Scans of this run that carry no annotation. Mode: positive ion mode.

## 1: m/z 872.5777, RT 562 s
abundant [> 30 %] | 872.5775
less abundant [5–30 %] | 226.9508 849.5735 850.0783 870.6011
low abundance [≤ 5 %] | 87.0428 158.9620 227.9547 362.9269 430.9130 540.8842 566.8694 820.5546 821.0460 821.5444 826.5703 828.5909 844.5549 850.5723 869.9550 870.1045 871.0270

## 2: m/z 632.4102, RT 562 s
abundant [> 30 %] | 226.9504 609.4102 609.7471 610.0829
less abundant [5–30 %] | 90.9775 158.9633 326.8826 362.9247 609.0709 610.0239 610.4115 610.7520 611.1003 629.1037 629.4236
low abundance [≤ 5 %] | 184.8879 226.9209 294.9911 430.9073 498.9049 608.7341 611.4160

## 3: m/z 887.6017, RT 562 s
abundant [> 30 %] | 887.5972
less abundant [5–30 %] | 117.0900 158.9620 215.1448 226.9485 244.1649 264.1763 273.1872 302.2069 389.2569 417.2538 447.2971 505.3351 621.4191 679.4633 737.5009 795.5534 885.1166
low abundance [≤ 5 %] | 186.1201 235.1651 291.2128 853.5710

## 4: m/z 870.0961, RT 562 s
abundant [> 30 %] | 87.0449 226.9505 849.5787 850.0718 870.0972
less abundant [5–30 %] | 158.9609 216.9191 255.1568 294.9280 533.3281 654.4189 792.0453 820.5630 821.0550 821.5533 826.5551 827.0552 850.5810 851.0924 866.0775 867.6009 867.7297

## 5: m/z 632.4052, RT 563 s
abundant [> 30 %] | 226.9518 609.4133 609.7474 610.0830
less abundant [5–30 %] | 90.9763 158.9625 294.9388 362.9215 430.9132 610.4168 610.7467 628.7591 629.0942 629.4339 629.7755
low abundance [≤ 5 %] | 80.9514 226.9133 337.1065 498.8946 608.7341 608.8954 609.0826

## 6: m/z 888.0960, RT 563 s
abundant [> 30 %] | 888.1007
less abundant [5–30 %] | 117.0916 158.9642 159.1403 175.1301 216.9220 226.9527 273.1817 302.2054 360.2465 389.2554 447.2921 505.3425 563.3831 621.4299 679.4576 737.4944 795.5373 853.5874 865.1141 865.6046 885.6260

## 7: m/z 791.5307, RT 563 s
abundant [> 30 %] | 226.9520 791.5260
less abundant [5–30 %] | 216.9220 218.9188 284.1936 284.9055 353.8029 362.9311 392.9786 401.9340 450.8430 454.8961 617.4155 744.8474 747.4920 756.4998 764.8544 765.6649 768.5411 777.7330 788.5510 789.5367

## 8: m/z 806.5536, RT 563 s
abundant [> 30 %] | 158.9638 226.9513 806.5593
less abundant [5–30 %] | 184.8869 200.9511 216.9181 242.8802 294.9410 302.1728 320.8654 337.1071 362.9234 430.9058 501.3714 566.8951 783.1630 784.5406 802.1992 803.2000 803.6386 804.0759 804.6503

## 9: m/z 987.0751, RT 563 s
abundant [> 30 %] | 902.6295 903.1220 903.6206
less abundant [5–30 %] | 158.9600 226.9505 243.9336 284.8121 337.1100 362.9178 902.9724 904.1260 904.6434 982.6450 984.9722
low abundance [≤ 5 %] | 285.1127 515.8906 626.9518 782.6364 833.7548 902.2089 903.4998 962.4641

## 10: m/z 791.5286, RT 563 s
abundant [> 30 %] | 226.9496 791.5328
less abundant [5–30 %] | 216.9202 235.1621 284.8087 293.1963 409.3094 488.8787 624.8562 747.4881 756.4896 756.9707 757.5164 762.5095 768.5279 769.0195 787.5314 788.5156 788.5421 789.0585 789.5552
low abundance [≤ 5 %] | 422.9016

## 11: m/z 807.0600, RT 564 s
abundant [> 30 %] | 226.9499 807.0595
less abundant [5–30 %] | 158.9659 184.8924 200.9503 243.9488 336.9253 337.1126 379.9165 430.9168 498.8998 735.4465 764.5205 782.8553 783.1905 783.5463 783.8424 803.4810 803.6009 804.5062 804.5808 805.5439

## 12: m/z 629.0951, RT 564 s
abundant [> 30 %] | 609.4133 609.7537 610.0813 629.0964
less abundant [5–30 %] | 90.9777 158.9616 184.8914 226.9497 294.9357 352.7902 438.2877 585.5569 586.3988 610.4099 610.7319 626.4152 627.4246
low abundance [≤ 5 %] | 354.8930 556.0671 559.5336 608.7568 609.5500

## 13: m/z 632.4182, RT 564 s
abundant [> 30 %] | 226.9510 609.4134 609.7474 610.0842 629.0977 629.4255
less abundant [5–30 %] | 90.9760 158.9634 362.9276 430.9138 445.2843 466.9151 507.0820 510.3166 602.2463 604.9380 610.4277 610.7530 628.7587 629.7619 630.1021 632.4139

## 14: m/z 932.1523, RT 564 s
abundant [> 30 %] | 226.9491 902.6206 903.1232 903.6308 932.1454
less abundant [5–30 %] | 158.9624 362.9327 430.9138 901.6136 902.5237 904.1318 904.6259 930.6387
low abundance [≤ 5 %] | 87.0441 90.9753 216.9217 227.9509 252.8740 352.8971 860.9944 902.4785 914.6129

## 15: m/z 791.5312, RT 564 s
abundant [> 30 %] | 791.5327
less abundant [5–30 %] | 226.9525 769.0364 789.0600 789.5587
low abundance [≤ 5 %] | 81.0309 181.1285 184.8889 216.9245 218.9176 252.8803 556.7775 556.8645 624.8464 728.7829 756.5009 764.8499 768.5328 770.5256 770.9926 788.0460 788.5397

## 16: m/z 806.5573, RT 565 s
abundant [> 30 %] | 226.9505 806.5568
less abundant [5–30 %] | 158.9635 362.9205 430.9141 783.1957 783.8654 804.5681
low abundance [≤ 5 %] | 99.0779 294.9399 397.1212 498.8966 717.5839 753.3651 781.6341 784.2125 784.5920 785.5458 802.6019 803.2081 803.5742 804.0817

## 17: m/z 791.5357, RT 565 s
abundant [> 30 %] | 791.5336
less abundant [5–30 %] | 226.9501 739.5098 747.5049 789.0452
low abundance [≤ 5 %] | 157.1219 159.0081 216.9212 313.1936 318.8716 320.8757 352.7996 420.8823 452.8100 488.8684 594.9158 757.0009 768.5251 769.0306 787.5407 788.8884 789.5510

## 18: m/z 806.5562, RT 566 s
abundant [> 30 %] | 806.5569
less abundant [5–30 %] | 158.9644 226.9499 362.9223 782.8577 783.1902 803.2072 804.5840
low abundance [≤ 5 %] | 131.9995 184.8876 200.9512 294.9358 298.9651 350.8159 430.9037 498.8996 609.7469 618.4193 786.0217 801.6021 802.6261 804.0827

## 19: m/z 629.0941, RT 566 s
abundant [> 30 %] | 629.0980
less abundant [5–30 %] | 226.9520 609.4129 609.7424 610.0793
low abundance [≤ 5 %] | 90.9764 158.9637 218.9167 244.1723 351.2371 354.8960 362.9290 370.2419 409.7751 487.3199 549.6766 554.8775 610.4288 626.8544 627.4328

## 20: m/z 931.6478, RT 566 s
abundant [> 30 %] | 931.6444
less abundant [5–30 %] | 226.9497 901.5977 902.0940 902.6216 903.1334 929.6699
low abundance [≤ 5 %] | 158.9647 184.8880 302.2218 320.8639 331.2305 336.9181 362.9292 507.3286 692.8298 843.5646 843.9786 876.0620 903.6411 928.1599 929.1586

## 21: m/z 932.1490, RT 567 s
abundant [> 30 %] | 932.1460
less abundant [5–30 %] | 226.9502 901.5963 902.1047 902.6191 903.1212 930.6360
low abundance [≤ 5 %] | 158.9627 320.8622 352.8031 389.2542 447.2863 556.8511 622.4377 795.5380 844.0557 903.6288 907.6212 921.1359 929.1784 929.6672 930.1576

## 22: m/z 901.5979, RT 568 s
abundant [> 30 %] | 901.6002
less abundant [5–30 %] | 899.1183 899.6273
low abundance [≤ 5 %] | 87.0429 203.1306 226.9524 258.1646 362.9266 430.9017 498.9016 815.0330 835.5802 850.0804 850.5668 872.5699 878.6005 879.0974 879.5978 880.6071 895.2863 898.9483 899.8511

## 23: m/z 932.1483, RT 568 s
abundant [> 30 %] | 932.1461
less abundant [5–30 %] | 901.5994 930.6321
low abundance [≤ 5 %] | 184.8891 216.9211 226.9513 352.8964 389.2570 421.8787 430.9082 505.3232 679.4644 737.4983 901.3213 902.1002 902.6170 903.1380 903.6282 929.1742 929.6267 929.6692 930.1738

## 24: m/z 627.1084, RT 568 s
abundant [> 30 %] | 81.0299 90.9766 99.0811 157.1061 158.9643 186.1254 206.1378 215.1240 216.9185 226.9500 233.1742 267.1829 273.1869 286.8577 302.2064 305.8684 313.2002 445.2711 447.2932 612.0718 621.0862 621.4228

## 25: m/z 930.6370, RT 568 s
abundant [> 30 %] | 930.6327
less abundant [5–30 %] | 99.0770 226.9464 302.2011 352.7997 362.9202 561.3649 563.3795 621.4137 795.5182 901.6082 902.1002 902.6289 928.6403 928.6828
low abundance [≤ 5 %] | 90.9737 430.9076 564.3679 619.4077 680.4749 921.1508 926.6180

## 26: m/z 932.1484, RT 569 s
abundant [> 30 %] | 932.1484
less abundant [5–30 %] | 901.5910 929.6717 930.6367
low abundance [≤ 5 %] | 158.9620 226.9497 252.8733 362.9375 389.2520 447.2967 563.3803 603.4210 621.4220 622.4312 737.4747 902.1009 902.6123 903.1151 903.6348 929.1700 930.0974 930.1689

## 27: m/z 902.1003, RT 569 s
abundant [> 30 %] | 902.1017
less abundant [5–30 %] | 226.9505 878.6004 879.0969 899.1247 899.6273
low abundance [≤ 5 %] | 87.0426 158.9632 184.8869 200.1219 362.9254 371.2416 430.9218 820.5466 821.5734 849.5791 855.5794 856.6007 879.5969 880.1084 899.5395 900.1304

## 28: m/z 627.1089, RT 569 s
abundant [> 30 %] | 226.9521 244.1682 255.1548 267.1745 273.1901 284.8138 409.2671 447.2900 621.4175
less abundant [5–30 %] | 117.0876 186.1236 305.8756 331.2044 488.7717 624.0740 625.3200 625.3942

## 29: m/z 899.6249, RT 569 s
abundant [> 30 %] | 226.9534 878.6016 879.1000 879.5993 899.6232
less abundant [5–30 %] | 87.0439 157.1237 158.9650 203.1258 216.9254 287.1855 294.9389 430.9276 498.9162 763.4998 765.5061 806.5464 849.5655 856.5959 880.1049 881.1035 895.6008

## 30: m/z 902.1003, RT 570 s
abundant [> 30 %] | 902.1001
less abundant [5–30 %] | 226.9500 878.5956 879.1028 879.5992 899.6208
low abundance [≤ 5 %] | 87.0449 90.9784 158.9624 184.8862 294.9416 362.9234 430.9124 826.5830 849.5663 850.0749 850.5731 851.0706 880.0876 880.5998 899.1223 900.1210

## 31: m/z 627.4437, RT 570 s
abundant [> 30 %] | 90.9771 99.0820 117.0913 175.1294 186.1219 216.9191 226.9505 247.8290 248.1609 267.1776 325.2155 331.2097 389.2466 429.2842 438.2901 445.2816 447.2928 448.2973 505.3329 621.4217 623.8113

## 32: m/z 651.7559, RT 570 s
abundant [> 30 %] | 337.1049 628.7601 629.0977 629.4319
less abundant [5–30 %] | 90.9759 226.9539 337.0263 338.1065 447.8989 603.9114 617.9149 628.0669 628.4191 628.5302 629.7681 630.1048 648.4365 649.4272
low abundance [≤ 5 %] | 352.9016 615.6477 629.2455 647.4492

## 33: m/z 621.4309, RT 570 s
abundant [> 30 %] | 216.9202 247.8231 618.4059 618.7468 619.0742 619.3658 619.4242
less abundant [5–30 %] | 81.0289 117.0907 158.9617 186.1224 218.9169 226.9490 244.1638 352.7968 371.2317 380.7530 389.2536 447.2988 467.3015 467.8132 619.7424

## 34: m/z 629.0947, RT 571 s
abundant [> 30 %] | 629.0954
low abundance [≤ 5 %] | 81.0316 117.0893 186.1241 226.9505 244.1640 247.8286 267.1757 305.8712 389.2508 409.7728 447.2994 467.3043 621.4239 627.1039

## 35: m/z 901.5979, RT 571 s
abundant [> 30 %] | 901.5999
less abundant [5–30 %] | 878.5944 879.1029 879.5991 899.1202 899.6185
low abundance [≤ 5 %] | 87.0440 158.9618 203.1224 226.9505 229.1423 313.1996 362.9293 371.2368 430.9217 498.8932 566.8917 849.5716 850.0781 856.1044 880.0968 880.3034

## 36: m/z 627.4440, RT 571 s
abundant [> 30 %] | 117.0877 215.1445 226.9514 244.1623 248.1599 305.8746 351.7349 389.2535 408.2536 409.2649 438.2940 447.2969 563.3745 619.4075 621.4201 627.4393
less abundant [5–30 %] | 175.1316 247.8320 545.3621 561.3611

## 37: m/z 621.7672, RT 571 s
abundant [> 30 %] | 186.1274 438.2876 618.7460 619.0814 619.3622 619.4131 619.7496
less abundant [5–30 %] | 99.0798 117.0910 228.8154 247.8279 248.1629 267.1732 305.8703 331.2074 342.2188 380.2410 389.2459 409.2696 447.2962 467.3071 618.4153

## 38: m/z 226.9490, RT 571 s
abundant [> 30 %] | 90.9765 158.9640

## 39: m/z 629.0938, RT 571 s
abundant [> 30 %] | 629.0956
low abundance [≤ 5 %] | 117.0924 186.1241 226.9512 247.8309 248.1667 273.1847 389.2510 409.2673 447.2892 467.3092 505.3324 563.3759

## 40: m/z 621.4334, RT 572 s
abundant [> 30 %] | 618.7455 619.0841 619.3664 619.4099
less abundant [5–30 %] | 117.0906 157.1040 158.9638 216.9227 226.9471 233.1733 247.8278 248.1637 273.1847 302.2043 305.8698 342.2113 389.2511 438.2859 525.3444 618.4153 619.7401 621.4262

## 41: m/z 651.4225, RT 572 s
abundant [> 30 %] | 337.1037 628.7595 629.0959 629.4271 629.7607
less abundant [5–30 %] | 226.9487 338.1082 628.4324 629.0177 630.0991 630.4217 648.4363 648.7719 649.4262
low abundance [≤ 5 %] | 308.0045 604.4257 628.0909 629.7195 631.6616 645.7208 648.1024

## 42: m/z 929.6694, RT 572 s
abundant [> 30 %] | 563.3747 901.5992 929.6749
less abundant [5–30 %] | 117.0910 215.1432 216.9215 226.9513 390.2537 447.2931 505.3290 564.3826 619.4020 621.4118 679.4645 737.5070 738.5073 795.5379 853.6123 854.5860 902.1010 910.0266 911.6207

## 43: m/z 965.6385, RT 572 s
abundant [> 30 %] | 931.6418 932.1437 932.6450
less abundant [5–30 %] | 226.9521 931.1310 933.1548 933.6513 965.6508
low abundance [≤ 5 %] | 158.9637 216.9223 498.9082 930.6283

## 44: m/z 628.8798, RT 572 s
abundant [> 30 %] | 628.8801
low abundance [≤ 5 %] | 99.0994 117.1124 186.1585 226.9913 228.8599 247.8773 267.2238 325.2790 389.3224 409.3500 447.3776 505.4306 563.4825 621.5372 627.2244

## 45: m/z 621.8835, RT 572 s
abundant [> 30 %] | 117.1123 247.8746 380.3195 389.3292 409.3464 618.8622 619.1965 619.4825 619.5383
less abundant [5–30 %] | 157.1327 186.1589 215.1882 255.2072 267.2286 409.8460 438.3722 447.3773 467.4005 497.4188 505.4289 618.5246 619.8653

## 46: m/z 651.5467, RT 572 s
abundant [> 30 %] | 337.1680 628.8810 629.2114 629.5500
less abundant [5–30 %] | 338.1698 628.5366 629.8781 648.5374
low abundance [≤ 5 %] | 158.9922 226.9911 630.2202 648.0587 649.5603

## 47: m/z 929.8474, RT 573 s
abundant [> 30 %] | 226.9935 563.4833 679.5905 929.8430
less abundant [5–30 %] | 117.1116 158.9932 271.2037 352.9614 360.3136 389.3200 447.3759 505.4285 561.4718 619.5246 621.5383 680.5862 737.6354 739.6477 795.7067 851.7426 853.7778 925.7748

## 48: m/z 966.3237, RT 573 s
abundant [> 30 %] | 226.9941 931.8264 932.3246 932.8259
less abundant [5–30 %] | 931.3189 933.3284 933.8185 933.8549
low abundance [≤ 5 %] | 243.9865 362.9927 930.7905 930.8229 932.2354 932.7292

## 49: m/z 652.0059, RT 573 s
abundant [> 30 %] | 337.2320 629.0006 629.3389 629.6705
less abundant [5–30 %] | 630.0037 630.3399 648.3502 648.6807 649.6733
low abundance [≤ 5 %] | 159.0251 227.0384 338.2359 448.0686 648.6309 649.0139

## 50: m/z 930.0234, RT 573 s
abundant [> 30 %] | 227.0380 371.3838 447.4605 505.5323 563.5862 621.6518 679.7208 737.7811 795.8398 911.9823 930.0316
less abundant [5–30 %] | 87.0761 99.1182 252.9732 271.2510 622.6644 680.7220 793.8867 796.8354 853.9216 854.9175 901.9443

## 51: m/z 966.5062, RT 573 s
abundant [> 30 %] | 932.0012 932.5016 933.0011
less abundant [5–30 %] | 227.0389 933.4015 933.5092 933.9998 966.5010
low abundance [≤ 5 %] | 217.0067 431.0722 931.8892 932.3483

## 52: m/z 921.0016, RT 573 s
abundant [> 30 %] | 273.2934 916.9659 917.4736 917.9791
less abundant [5–30 %] | 99.1192 101.1351 117.1339 175.2027 215.2406 227.0369 244.2575 302.3220 389.3932 447.4625 505.5257 563.5878 621.6542 737.7892 893.9472 894.4571 918.4759 918.9822

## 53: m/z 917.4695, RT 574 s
abundant [> 30 %] | 917.4730
less abundant [5–30 %] | 81.0620 87.0815 157.1782 175.2041 227.0353 244.7619 273.2869 273.7900 360.3867 389.4023 429.4369 447.4705 505.5257 621.6502 679.7245 737.7695 853.9166 893.9435 894.9620 912.9762 915.9596

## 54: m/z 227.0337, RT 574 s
abundant [> 30 %] | 91.0108 159.0231

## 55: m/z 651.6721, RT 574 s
abundant [> 30 %] | 337.2319 629.0004 629.3347 629.6707
less abundant [5–30 %] | 227.0376 338.2372 630.0023 648.3481 648.6129 648.6885 649.6627
low abundance [≤ 5 %] | 363.0651 628.3140 630.2213 630.3453 649.0288 649.3685 649.7151 651.6717

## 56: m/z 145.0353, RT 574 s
abundant [> 30 %] | 122.0115
less abundant [5–30 %] | 124.0112 132.0107 145.0363

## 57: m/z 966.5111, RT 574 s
abundant [> 30 %] | 932.0003 932.5029 933.0038
less abundant [5–30 %] | 227.0352 930.9738 931.4941 933.5051 934.0179
low abundance [≤ 5 %] | 337.2287 421.0508 931.8867 932.4157 966.5009

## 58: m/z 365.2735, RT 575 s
abundant [> 30 %] | 365.2750
less abundant [5–30 %] | 91.0109 159.0232 227.0355
low abundance [≤ 5 %] | 82.9781 101.1064 137.1319 161.0815 184.9586 207.8451 226.8699 228.0376 229.0485 243.1953 251.0936 252.9728 293.0418 301.0973 323.0986 363.2887 363.3232 363.3800

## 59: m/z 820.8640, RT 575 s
abundant [> 30 %] | 820.8625
less abundant [5–30 %] | 227.0407 797.8580 798.3572 818.3892 818.8788
low abundance [≤ 5 %] | 91.0162 115.1200 184.9592 197.1873 429.4439 448.0739 584.1039 768.8204 776.8324 785.8210 786.3157 798.8657 800.3298 816.8848 817.8238 818.2840

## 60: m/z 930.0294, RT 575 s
abundant [> 30 %] | 505.5247 679.7296 737.7821 930.0243
less abundant [5–30 %] | 87.0765 227.0383 233.2598 271.2498 389.3959 447.4636 448.4592 563.5923 621.6489 795.8422 796.8504 853.9044 854.9101 907.9646 908.4586 909.9575 911.9929 913.9799

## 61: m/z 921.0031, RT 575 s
abundant [> 30 %] | 117.1366 215.2258 227.0362 916.9769 917.4775 917.9820 918.4838
less abundant [5–30 %] | 99.1158 302.3287 389.4000 447.4569 448.4659 505.5179 563.5913 564.5930 621.6570 679.7154 737.7979 738.8052 795.8539 853.9047 911.9816

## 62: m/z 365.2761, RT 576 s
abundant [> 30 %] | 365.2752
less abundant [5–30 %] | 91.0107 159.0234 227.0371
low abundance [≤ 5 %] | 80.9827 129.0015 141.0244 163.0524 163.1391 184.9550 185.9585 226.9726 230.1674 243.1896 244.1972 252.9678 320.9815 321.7730 356.7570 362.3812 363.3735

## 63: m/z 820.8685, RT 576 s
abundant [> 30 %] | 820.8635
less abundant [5–30 %] | 227.0370 233.2583 797.8581 798.8535 818.8868
low abundance [≤ 5 %] | 99.1171 159.0227 431.0811 447.2770 448.0741 703.7577 765.5126 768.8096 769.3311 785.7968 797.8166 798.3595 798.8005 816.8409 817.8744 818.3786

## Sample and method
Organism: Homo sapiens
Mass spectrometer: maXis
Preparation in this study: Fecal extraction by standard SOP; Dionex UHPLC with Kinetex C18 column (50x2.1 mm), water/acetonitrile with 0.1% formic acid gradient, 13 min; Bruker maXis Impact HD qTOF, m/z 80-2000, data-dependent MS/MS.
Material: feces
Title: Danone fermentation study
Keywords: fecal, fermentation, fermented foods
